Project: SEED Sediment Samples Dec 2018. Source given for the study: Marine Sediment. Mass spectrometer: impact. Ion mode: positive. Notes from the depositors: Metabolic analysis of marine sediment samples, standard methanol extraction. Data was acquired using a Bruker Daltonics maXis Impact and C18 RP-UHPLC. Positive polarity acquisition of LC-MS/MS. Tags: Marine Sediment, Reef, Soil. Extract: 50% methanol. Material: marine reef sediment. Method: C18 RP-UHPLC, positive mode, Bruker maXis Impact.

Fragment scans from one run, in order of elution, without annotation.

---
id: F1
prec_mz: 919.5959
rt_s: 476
MZ: [226.951, 919.597]
y: [1, 100]

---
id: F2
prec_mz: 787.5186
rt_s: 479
MZ: [787.518]
y: [100]

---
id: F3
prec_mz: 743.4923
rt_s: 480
MZ: [200.953, 743.492]
y: [1, 100]

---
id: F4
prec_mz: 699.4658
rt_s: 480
MZ: [699.466]
y: [100]

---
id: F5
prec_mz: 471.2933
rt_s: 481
MZ: [64.977, 200.952, 216.926, 307.264, 471.293]
y: [7, 25, 9, 10, 100]

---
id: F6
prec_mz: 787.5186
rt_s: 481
MZ: [174.953, 200.952, 226.952, 264.929, 310.934, 378.916, 655.434, 787.518]
y: [4, 5, 3, 3, 2, 3, 2, 100]

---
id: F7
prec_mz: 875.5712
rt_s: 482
MZ: [200.951, 226.951, 875.571]
y: [1, 1, 100]

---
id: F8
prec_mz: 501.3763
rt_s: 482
MZ: [90.975, 128.953, 158.963, 226.951, 501.377]
y: [6, 4, 12, 14, 100]

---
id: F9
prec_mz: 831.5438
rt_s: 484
MZ: [140.069, 158.964, 216.921, 226.952, 294.940, 420.884, 553.249, 829.017, 829.529, 831.544]
y: [1, 1, 1, 2, 1, 1, 2, 1, 1, 100]

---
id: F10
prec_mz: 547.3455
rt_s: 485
MZ: [89.060, 128.955, 158.964, 216.922, 283.264, 307.264, 354.091, 547.346]
y: [1, 1, 1, 1, 3, 1, 1, 100]

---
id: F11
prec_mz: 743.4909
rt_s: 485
MZ: [200.953, 743.492]
y: [1, 100]

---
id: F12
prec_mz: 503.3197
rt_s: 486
MZ: [283.263, 284.268, 503.319]
y: [6, 1, 100]

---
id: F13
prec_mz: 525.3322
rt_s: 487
MZ: [283.263, 522.603, 523.360, 525.332]
y: [6, 2, 22, 100]

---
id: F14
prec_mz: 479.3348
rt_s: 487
MZ: [90.977, 140.069, 158.964, 283.266, 284.266, 479.334]
y: [19, 12, 21, 100, 25, 95]

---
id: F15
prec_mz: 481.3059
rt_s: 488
MZ: [90.977, 158.967, 226.947, 283.262, 284.262, 331.176, 479.298, 479.337, 481.306]
y: [2, 1, 1, 6, 1, 1, 1, 2, 100]

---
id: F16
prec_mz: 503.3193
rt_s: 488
MZ: [128.952, 501.377, 503.318]
y: [6, 6, 100]

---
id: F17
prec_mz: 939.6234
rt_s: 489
MZ: [90.979, 200.950, 226.950, 284.267, 336.922, 394.891, 604.386, 896.544, 939.623]
y: [1, 2, 3, 1, 1, 1, 1, 1, 100]

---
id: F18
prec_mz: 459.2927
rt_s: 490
MZ: [283.262, 457.345, 459.290]
y: [15, 10, 100]

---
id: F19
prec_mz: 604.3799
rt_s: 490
MZ: [158.965, 200.953, 216.923, 226.951, 262.921, 309.278, 604.380]
y: [1, 6, 3, 1, 1, 3, 100]

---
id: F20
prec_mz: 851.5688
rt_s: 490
MZ: [851.571]
y: [100]

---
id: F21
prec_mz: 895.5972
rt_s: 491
MZ: [90.976, 158.965, 200.950, 216.921, 226.949, 310.927, 352.901, 420.880, 430.918, 659.285, 692.837, 895.597]
y: [1, 1, 2, 2, 6, 1, 4, 1, 1, 3, 1, 100]

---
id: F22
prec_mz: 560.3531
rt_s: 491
MZ: [309.279, 310.283, 560.353]
y: [3, 1, 100]

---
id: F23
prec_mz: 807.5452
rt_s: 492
MZ: [807.544]
y: [100]

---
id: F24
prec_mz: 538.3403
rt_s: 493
MZ: [200.952, 309.279, 310.283, 538.339]
y: [2, 2, 1, 100]

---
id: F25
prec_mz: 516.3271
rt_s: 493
MZ: [309.278, 310.282, 516.326]
y: [4, 1, 100]

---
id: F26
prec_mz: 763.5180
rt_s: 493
MZ: [226.952, 763.518]
y: [1, 100]

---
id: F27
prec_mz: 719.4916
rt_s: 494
MZ: [719.493]
y: [100]

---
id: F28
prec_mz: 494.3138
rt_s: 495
MZ: [158.965, 287.148, 309.276, 310.283, 494.313]
y: [1, 1, 2, 1, 100]

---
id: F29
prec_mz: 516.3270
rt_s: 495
MZ: [128.953, 200.953, 284.264, 309.274, 516.326]
y: [2, 2, 2, 2, 100]

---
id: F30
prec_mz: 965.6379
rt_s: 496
MZ: [158.965, 200.952, 226.950, 963.613, 965.638]
y: [1, 1, 1, 1, 100]

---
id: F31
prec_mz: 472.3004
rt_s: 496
MZ: [64.979, 195.096, 200.952, 309.279, 472.299]
y: [3, 3, 6, 5, 100]

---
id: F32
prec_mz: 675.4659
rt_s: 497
MZ: [80.947, 128.954, 158.965, 200.951, 226.951, 336.926, 337.930, 656.729, 672.437, 672.940, 673.432, 675.465]
y: [2, 2, 3, 20, 6, 3, 3, 2, 6, 5, 2, 100]

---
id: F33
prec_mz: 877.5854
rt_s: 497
MZ: [877.586]
y: [100]

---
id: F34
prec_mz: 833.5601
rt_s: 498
MZ: [833.560]
y: [100]

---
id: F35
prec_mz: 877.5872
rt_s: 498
MZ: [309.277, 310.281, 877.585]
y: [1, 1, 100]

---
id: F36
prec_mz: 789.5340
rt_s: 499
MZ: [789.534]
y: [100]

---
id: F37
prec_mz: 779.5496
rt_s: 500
MZ: [90.977, 133.078, 158.964, 200.956, 307.259, 309.279, 368.886, 378.918, 776.463, 776.524, 777.519, 777.996, 779.549]
y: [1, 1, 1, 1, 1, 5, 1, 1, 1, 1, 1, 1, 100]

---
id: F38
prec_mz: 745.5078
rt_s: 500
MZ: [745.508]
y: [100]

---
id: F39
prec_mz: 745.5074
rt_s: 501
MZ: [745.507]
y: [100]

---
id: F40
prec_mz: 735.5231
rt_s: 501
MZ: [200.951, 309.279, 732.497, 735.524]
y: [1, 1, 1, 100]

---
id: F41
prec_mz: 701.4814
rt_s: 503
MZ: [158.966, 226.950, 701.481]
y: [1, 1, 100]

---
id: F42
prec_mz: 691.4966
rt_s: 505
MZ: [90.979, 158.967, 216.923, 226.952, 307.259, 352.899, 688.452, 689.412, 689.478, 691.497]
y: [2, 2, 7, 11, 3, 3, 3, 2, 3, 100]

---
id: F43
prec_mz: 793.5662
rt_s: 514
MZ: [158.964, 200.950, 216.922, 226.952, 790.564, 793.567]
y: [7, 18, 9, 16, 6, 100]

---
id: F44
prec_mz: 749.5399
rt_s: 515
MZ: [200.950, 216.924, 218.919, 226.952, 310.928, 437.188, 649.918, 746.509, 749.540]
y: [5, 4, 2, 15, 2, 5, 3, 2, 100]

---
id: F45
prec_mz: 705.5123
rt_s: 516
MZ: [90.977, 158.964, 166.919, 200.952, 226.953, 227.955, 362.925, 644.010, 703.470, 705.513]
y: [6, 9, 3, 11, 20, 3, 3, 3, 3, 100]

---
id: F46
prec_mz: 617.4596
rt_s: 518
MZ: [331.955, 351.964, 393.969, 413.976, 415.967, 455.987, 475.995, 477.991, 540.007, 558.015, 583.377, 583.880, 614.376, 617.460]
y: [1, 1, 4, 1, 1, 3, 4, 4, 15, 5, 5, 3, 1, 100]

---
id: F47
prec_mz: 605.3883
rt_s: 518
MZ: [200.952, 226.948, 603.416, 605.388]
y: [30, 11, 6, 100]

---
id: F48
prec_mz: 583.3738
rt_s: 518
MZ: [128.952, 184.891, 311.295, 558.016, 580.368, 583.374]
y: [2, 2, 2, 3, 1, 100]

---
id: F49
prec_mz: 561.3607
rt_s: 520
MZ: [158.965, 184.890, 218.920, 226.951, 311.298, 312.298, 559.416, 559.517, 561.361]
y: [2, 2, 1, 2, 3, 1, 2, 5, 100]

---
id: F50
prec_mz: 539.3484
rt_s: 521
MZ: [128.953, 184.889, 200.952, 201.955, 256.265, 311.294, 336.926, 539.348]
y: [1, 2, 14, 1, 1, 3, 2, 100]

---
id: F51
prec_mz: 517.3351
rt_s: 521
MZ: [128.953, 184.891, 311.295, 515.368, 517.334]
y: [1, 1, 3, 1, 100]

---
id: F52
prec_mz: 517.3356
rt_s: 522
MZ: [90.978, 128.955, 158.968, 184.888, 200.952, 226.952, 515.396, 517.335]
y: [3, 2, 2, 2, 2, 2, 3, 100]

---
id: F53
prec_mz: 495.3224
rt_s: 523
MZ: [90.977, 158.963, 184.892, 226.954, 311.296, 495.322]
y: [3, 4, 4, 5, 2, 100]

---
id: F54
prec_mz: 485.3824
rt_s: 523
MZ: [158.964, 184.887, 216.921, 228.229, 255.237, 311.295, 312.296, 485.382]
y: [3, 4, 3, 5, 2, 10, 3, 100]

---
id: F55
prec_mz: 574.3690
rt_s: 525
MZ: [158.962, 242.847, 574.370]
y: [6, 4, 100]

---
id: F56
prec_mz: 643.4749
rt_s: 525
MZ: [128.955, 184.892, 200.954, 242.846, 252.880, 640.402, 641.423, 641.734, 643.477]
y: [5, 4, 5, 4, 6, 5, 6, 4, 100]

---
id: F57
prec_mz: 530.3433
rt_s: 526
MZ: [158.965, 184.892, 190.924, 200.953, 226.952, 337.316, 530.343]
y: [2, 1, 1, 8, 1, 2, 100]

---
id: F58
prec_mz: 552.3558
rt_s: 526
MZ: [128.953, 158.963, 200.952, 226.950, 242.846, 550.305, 550.625, 552.355]
y: [7, 5, 3, 6, 4, 3, 19, 100]

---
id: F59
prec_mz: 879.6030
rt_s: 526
MZ: [90.976, 158.964, 200.952, 216.918, 226.949, 264.927, 332.913, 336.926, 404.913, 446.899, 472.906, 540.885, 877.572, 879.603]
y: [1, 2, 3, 1, 2, 1, 1, 2, 1, 1, 1, 1, 1, 100]

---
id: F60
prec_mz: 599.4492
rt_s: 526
MZ: [158.971, 190.926, 200.952, 226.952, 596.868, 597.382, 597.598, 597.719, 599.451]
y: [4, 3, 30, 4, 3, 4, 4, 11, 100]
